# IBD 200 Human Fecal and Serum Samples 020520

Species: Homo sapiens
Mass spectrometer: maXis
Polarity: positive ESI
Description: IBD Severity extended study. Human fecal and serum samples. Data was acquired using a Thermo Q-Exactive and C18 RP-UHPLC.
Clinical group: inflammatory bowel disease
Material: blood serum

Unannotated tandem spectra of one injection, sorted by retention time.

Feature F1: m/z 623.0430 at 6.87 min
283.0184	4
289.9424	6
329.9575	5
331.9536	9
341.3073	6
351.9628	9
353.9543	4
373.9641	7
393.9697	19
413.9795	7
415.9743	13
443.2559	5
455.9868	15
475.9911	13
477.9900	29
540.0050	100
541.0079	12
558.0155	33

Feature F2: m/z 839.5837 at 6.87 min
184.0734	100
836.6688	22

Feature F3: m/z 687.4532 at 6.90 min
133.0846	10
146.0951	6
147.1013	6
184.0720	100
203.1651	6
237.1555	6
576.8162	6
583.0287	6
606.8407	5
615.4197	5
639.2746	8
685.3325	6

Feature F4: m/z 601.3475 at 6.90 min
155.0087	36
184.0712	12
267.2689	7
341.3031	100
342.3085	24
598.3405	5

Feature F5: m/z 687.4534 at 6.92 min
133.0845	14
179.1160	9
184.0718	100
230.1537	7
416.8292	7
603.5954	6
685.1917	11

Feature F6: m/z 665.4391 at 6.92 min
89.0597	86
147.1017	84
159.1393	100
177.1126	82
208.1347	96

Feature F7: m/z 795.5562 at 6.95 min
101.1000	5
184.0725	27
625.9426	6
795.5460	100

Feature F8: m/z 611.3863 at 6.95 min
146.9841	55
184.0779	86
257.1797	61
279.0988	56
487.2874	100
552.6368	74
609.3726	86

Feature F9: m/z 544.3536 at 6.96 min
86.0986	3
90.9761	4
104.1078	8
146.9812	45
184.0751	5
203.1245	3
239.1655	3
240.0969	3
249.1732	4
257.1715	6
271.1892	3
300.8909	4
341.3093	30
441.2835	5
442.2848	3
487.2791	100
488.2879	9
503.1584	7
519.3190	3
527.3583	15
544.3480	5

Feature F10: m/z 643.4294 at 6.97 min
89.0626	83
133.0872	83
159.1299	100
208.1485	63
328.9698	66
470.9344	70
624.3188	63
641.2684	72

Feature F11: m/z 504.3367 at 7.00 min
89.0589	15
147.1022	19
159.1346	13
310.8564	13
344.9373	13
434.9228	12
443.2469	19
461.2618	100
462.2716	18
501.3131	28
501.8242	26

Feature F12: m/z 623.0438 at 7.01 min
184.0725	14
248.9836	5
289.9442	8
331.9501	6
351.9594	5
353.9546	5
393.9696	13
395.9668	5
413.9762	8
415.9720	11
455.9871	18
457.9798	7
475.9934	15
477.9886	31
540.0050	100
541.0088	15
558.0181	33
621.3983	30

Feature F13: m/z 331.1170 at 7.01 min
135.0087	2
145.0387	13
161.9991	12
215.0257	3
216.0370	3
260.0293	3
268.9733	2
275.0485	100
276.0500	10
277.0528	8

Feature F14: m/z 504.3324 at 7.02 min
120.9641	5
147.1051	4
289.1689	4
341.3090	7
355.2092	4
383.2016	6
443.2492	5
461.2637	57
462.2667	6
501.3281	6
504.3251	100

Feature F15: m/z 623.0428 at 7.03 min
184.0715	16
289.9415	5
331.9557	9
351.9602	5
393.9697	21
413.9741	10
415.9707	12
455.9902	14
457.9810	8
475.9954	19
477.9890	35
540.0070	100
541.0120	13
558.0184	42
559.0141	6
621.4030	34

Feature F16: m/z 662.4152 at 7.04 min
109.0979	5
125.0000	6
184.0726	100
185.0757	7
199.0912	5
306.9330	6
426.2543	5
660.4014	5

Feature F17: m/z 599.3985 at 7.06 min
104.1080	100
133.0877	60
191.1299	60
200.9629	62
539.3227	38
546.3555	64
562.3385	38

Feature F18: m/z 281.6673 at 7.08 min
86.0967	16
104.1080	37
105.1111	3
112.9922	45
113.9974	4
121.0231	6
125.0010	9
131.0025	16
136.9311	21
158.0419	6
162.9481	19
163.0179	4
166.0647	6
166.9411	3
180.9583	23
184.0743	100
192.9604	10
198.9688	9
210.9696	8
222.0230	6
228.9838	6
254.9959	5

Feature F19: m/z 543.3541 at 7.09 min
86.0974	5
104.1074	78
105.1111	2
146.9814	3
341.3085	5
342.3093	1
343.6658	1
373.1984	2
443.2545	1
477.2312	1
487.2839	100
488.2874	15
489.2846	2
503.2439	1
504.8076	1
506.2974	2
506.3656	5
507.3620	3
513.8117	6
514.3152	4
540.3290	1
543.3478	19

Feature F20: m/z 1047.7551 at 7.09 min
104.1076	20
105.1125	2
184.0746	3
506.3680	3
524.3753	100
525.3781	26
526.3809	6
527.3809	2
538.3906	2
546.3554	7
547.3654	2
627.4752	2
628.4717	1
1047.7417	56

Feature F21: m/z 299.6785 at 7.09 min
86.0976	19
97.1024	8
104.1077	53
109.1052	8
112.9928	77
125.0004	16
136.9323	17
158.0424	16
162.9464	11
172.9548	9
180.9570	17
181.0231	9
184.0733	100
192.9568	21
210.9713	21
228.9785	15
236.9903	17
240.0325	16
240.0933	16
283.0404	9
296.0551	11
297.1642	10

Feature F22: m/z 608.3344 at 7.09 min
86.0973	8
104.1071	100
133.0850	5
162.9516	8
184.0764	9
268.0324	5
447.2231	6
448.2368	5
465.2353	6
468.2209	6
477.2247	8
487.2813	19
488.2821	13
503.2536	10
506.2943	18
507.2922	17
511.2729	6
524.3030	8
546.3570	14
547.3532	6
562.3260	18
608.3255	18

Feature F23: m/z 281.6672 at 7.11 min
86.0962	10
104.1067	97
112.9918	45
118.9190	10
125.0003	32
131.0013	22
136.9311	25
139.0275	8
154.9422	12
158.0362	8
162.9478	32
166.0627	15
180.9589	33
184.0723	100
192.9578	13
198.9665	7
210.9669	18
226.0108	7
228.9722	11
240.0321	10
240.0997	6
254.9959	9

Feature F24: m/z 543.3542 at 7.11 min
86.0956	4
104.1066	62
105.1101	2
146.9811	4
164.9924	1
322.1494	1
341.3008	6
353.1599	1
373.1976	1
443.2520	2
487.2803	100
488.2824	13
506.2854	1
506.3591	5
507.3587	2
513.8034	6
514.3066	3

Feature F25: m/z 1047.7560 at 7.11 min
104.1068	21
184.0752	4
487.2784	3
507.3646	4
524.3723	100
525.3739	30
526.3791	5
546.3641	6
627.4713	4

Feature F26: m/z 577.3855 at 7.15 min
117.0565	86
184.0723	100
509.8799	83

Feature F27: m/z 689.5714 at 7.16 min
125.0012	5
133.0866	4
184.0729	100
250.1845	4

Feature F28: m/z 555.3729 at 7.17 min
89.0608	84
133.0846	77
226.9513	99
273.1607	87
552.2456	60
552.3535	99
553.2512	100

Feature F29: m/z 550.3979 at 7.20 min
86.0947	11
104.1056	15
184.0731	100
209.0794	4
240.0979	5
258.1135	4
532.3730	7
548.3625	4

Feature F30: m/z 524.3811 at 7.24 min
86.0962	15
89.0598	10
104.1076	28
124.9995	7
184.0723	100
258.1091	9
341.8976	5
462.2978	5
506.3664	9
524.3855	13

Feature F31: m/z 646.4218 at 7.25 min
125.0026	5
151.0817	5
184.0728	100
185.0781	5
403.2199	5
643.4058	5

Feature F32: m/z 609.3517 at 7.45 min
101.0565	30
239.2397	22
321.8882	24
336.9389	22
579.1969	41
605.1614	23
606.4069	100
606.8983	94
607.3213	95
607.3956	31

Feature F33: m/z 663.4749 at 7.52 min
89.0581	7
184.0735	48
206.1335	5
262.9186	5
634.3672	5
663.4662	100

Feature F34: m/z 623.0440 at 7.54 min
269.9417	5
331.9531	9
351.9640	7
393.9709	16
413.9771	11
415.9731	12
455.9896	18
457.9839	8
475.9941	19
477.9879	38
478.9886	6
540.0063	100
541.0132	9
558.0124	24
619.4406	17
620.4391	9

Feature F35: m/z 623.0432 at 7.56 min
329.9573	5
331.9507	7
351.9604	8
353.9510	4
391.9709	6
393.9718	21
413.9758	12
415.9723	7
455.9892	20
457.9769	5
475.9943	18
477.9896	35
540.0057	100
541.0105	17
542.0182	5
558.0172	37
559.0200	5
602.0261	5
619.4412	10

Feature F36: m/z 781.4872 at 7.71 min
104.1086	3
123.0469	3
133.0869	5
147.1021	4
184.0726	100
185.0757	7

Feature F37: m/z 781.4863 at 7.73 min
58.9618	3
103.0731	4
118.0038	3
184.0733	100
185.0757	7
219.7971	3
467.2541	3
604.6865	4
637.5108	3
696.6694	4
779.4755	4
779.5458	4

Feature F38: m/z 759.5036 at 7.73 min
104.1089	5
125.1008	7
184.0738	100
185.0784	13
186.0752	6
229.1418	34
230.1444	8
247.1564	6
257.1719	20
315.2162	18
344.2514	5
399.2341	10
427.2675	11
485.3129	17
513.3428	5
571.3918	10
621.5070	8
623.5031	15
655.4059	5
715.4710	6
719.4555	5
741.4820	6

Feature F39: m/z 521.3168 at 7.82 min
184.0739	62
268.1771	31
349.2052	31
519.2572	100

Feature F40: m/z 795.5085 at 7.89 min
184.0728	100
373.2198	7
465.2423	6
791.5587	5
792.4965	8
793.4933	6

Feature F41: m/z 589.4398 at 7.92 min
262.9241	8
417.8230	12
418.3086	6
426.3172	7
572.0342	6
589.4320	100

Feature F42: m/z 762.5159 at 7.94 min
159.1160	4
184.0724	100
185.0761	9
226.9491	3
621.4927	6
623.5085	14
624.4983	5
625.5200	18
719.4645	4
760.5857	4

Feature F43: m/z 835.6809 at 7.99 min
86.0962	9
184.0731	100
185.0763	6
186.1366	4
322.1848	4
652.5988	10
653.6230	6
654.6119	6
774.5610	4
775.5801	6
776.5905	26
777.6024	17
778.5859	5
815.5572	4
831.5724	5
832.5791	8
833.5748	8
833.6517	7

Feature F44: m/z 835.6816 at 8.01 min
146.9865	4
184.0727	100
185.0759	6
650.5805	5
652.5948	15
653.5853	5
653.6184	7
654.5989	4
753.4703	6
774.5651	6
775.5164	3
775.5743	9
776.5923	26
777.5843	10
778.6011	11
832.5846	12
833.5871	8
835.6722	33

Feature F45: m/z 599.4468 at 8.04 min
319.1942	79
320.1992	11
323.1929	2
337.2044	100
338.2102	16
339.2076	4
341.1947	1
355.2146	8
356.2255	2
562.3578	2
596.3839	2
597.3795	1

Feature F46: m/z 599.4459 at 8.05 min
319.1939	86
320.1971	12
323.1870	2
325.2138	2
337.2043	100
338.2066	13
339.2086	1
341.1945	1
355.2143	6
419.3024	1
597.2479	1

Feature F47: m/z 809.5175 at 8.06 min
86.0975	2
184.0732	100
185.0767	5
626.5849	2
750.5745	2

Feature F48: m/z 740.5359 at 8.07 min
71.0860	10
81.0721	6
87.0432	8
93.0688	5
119.0845	6
184.0724	14
193.0821	7
203.1790	6
313.2734	43
314.2808	9
325.2139	8
330.2786	6
337.2132	6
379.2794	7
435.3046	5
599.5036	100
600.5087	59
601.5193	8
737.4705	6
737.9882	5

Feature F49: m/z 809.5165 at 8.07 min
86.0968	1
184.0729	100
185.0757	4
749.5662	1
750.5715	2
751.5655	1

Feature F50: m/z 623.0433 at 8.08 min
331.9559	6
351.9590	5
352.9420	5
391.9735	6
393.9698	12
413.9774	8
415.9726	9
455.9816	11
475.9934	17
477.9894	28
540.0066	100
541.0104	10
558.0172	27

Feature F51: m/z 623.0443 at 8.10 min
331.9500	7
393.9753	13
413.9728	9
415.9722	9
455.9867	28
475.9905	17
477.9902	30
478.9980	6
540.0059	100
541.0090	11
558.0161	33
559.0164	6

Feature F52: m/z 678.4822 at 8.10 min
89.0602	13
147.1012	5
184.0737	100
185.0779	14
216.9232	4
375.2172	4
675.4370	4
678.4819	4

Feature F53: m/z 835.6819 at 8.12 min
86.0957	4
104.1072	3
184.0732	100
185.0762	3
396.4114	2
650.5930	8
651.5458	3
652.6000	13
653.6039	6
654.6202	4
718.5012	3
774.5812	4
775.5900	4
776.5049	2
776.5891	22
777.5935	15
778.6254	2
818.5865	6
832.5633	2
833.5663	3
833.6507	6

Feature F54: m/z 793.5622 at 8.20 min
89.0602	5
125.0014	4
144.0963	3
184.0734	100
185.0748	11
195.0048	4
303.6981	3
381.2272	5
542.4932	4
649.5231	5
652.5301	5
666.4868	14
667.4832	6
673.1416	3
725.5558	16
726.5627	12
735.5311	3
789.6312	4
789.6831	5
790.5486	3

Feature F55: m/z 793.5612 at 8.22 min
89.0595	6
104.1080	4
146.9827	4
184.0728	100
185.0764	23
186.0767	8
542.4844	5
543.4957	5
649.5295	4
651.5441	4
666.4809	17
667.4867	6
725.5558	30
726.5612	14
735.5313	3
746.4719	6
753.4808	3
789.6849	4
790.5353	7
791.5546	4

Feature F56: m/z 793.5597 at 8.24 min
103.0751	3
131.0877	3
133.0867	3
184.0727	100
185.0750	15
186.0793	4
337.2884	3
542.4958	7
543.4891	3
579.4292	3
649.5190	4
653.5588	4
666.4858	15
667.4951	7
725.5619	35
726.5623	16
772.5454	3
775.4747	5
789.6833	3
790.5548	7
791.5603	3

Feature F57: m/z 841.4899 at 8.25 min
184.0728	100
185.0774	4
186.0771	6
542.4902	4
654.5963	6
655.6170	4
666.4849	24
667.4877	8
725.5547	26
726.5621	15
727.5707	6
778.6196	5
779.4890	5
779.6013	4
787.5074	4
838.6414	11
839.4207	5
839.6327	20

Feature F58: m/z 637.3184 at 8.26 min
147.1145	6
184.0759	4
239.0473	4
337.0242	11
393.0903	21
395.0903	6
469.1186	8
525.1838	32
526.1865	12
581.2401	100
582.2487	29
583.2537	8
635.4740	4
637.3115	31

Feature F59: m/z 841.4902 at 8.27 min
86.0956	6
124.9989	4
146.9815	4
184.0738	100
185.0744	7
513.3467	4
542.4953	17
666.4741	9
667.4849	9
668.4923	6
725.5587	30
726.5719	17
778.6246	4
779.6155	6
784.4858	4
837.6794	4
838.6334	10
839.6364	5
839.6943	5

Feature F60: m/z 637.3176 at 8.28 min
145.1189	4
147.1206	5
177.1127	4
184.0723	13
215.1470	6
337.0243	23
377.2010	4
393.0832	33
397.0955	4
433.7671	4
469.1119	14
525.1823	31
526.1832	15
581.2415	100
582.2490	20
582.3792	4
583.2543	5
635.4684	5

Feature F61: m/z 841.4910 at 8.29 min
86.0992	4
104.1096	5
184.0727	100
185.0746	6
200.9602	4
654.6068	3
666.4826	21
667.4807	13
725.5580	35
726.5585	14
727.5585	4
779.6025	5
781.6241	3
785.5403	4
837.7023	6
838.6802	4
839.6406	5
839.6936	4

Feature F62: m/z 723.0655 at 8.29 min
86.1188	2
89.0607	3
133.0852	4
147.1002	3
177.1128	2
184.0738	16
201.1158	2
335.2615	2
359.2628	3
411.2706	2
542.4893	11
543.4895	5
583.5130	2
666.4854	100
667.4874	35
668.4820	5
693.5020	2
720.5862	2
723.0576	3

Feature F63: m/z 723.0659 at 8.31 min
86.0961	6
89.0582	3
133.0843	3
146.9793	3
184.0738	6
185.0782	2
312.7922	2
520.5135	2
542.4916	22
543.4938	7
583.5101	3
584.5218	2
666.3960	2
666.4841	100
667.4902	33
668.4946	6
720.5886	6
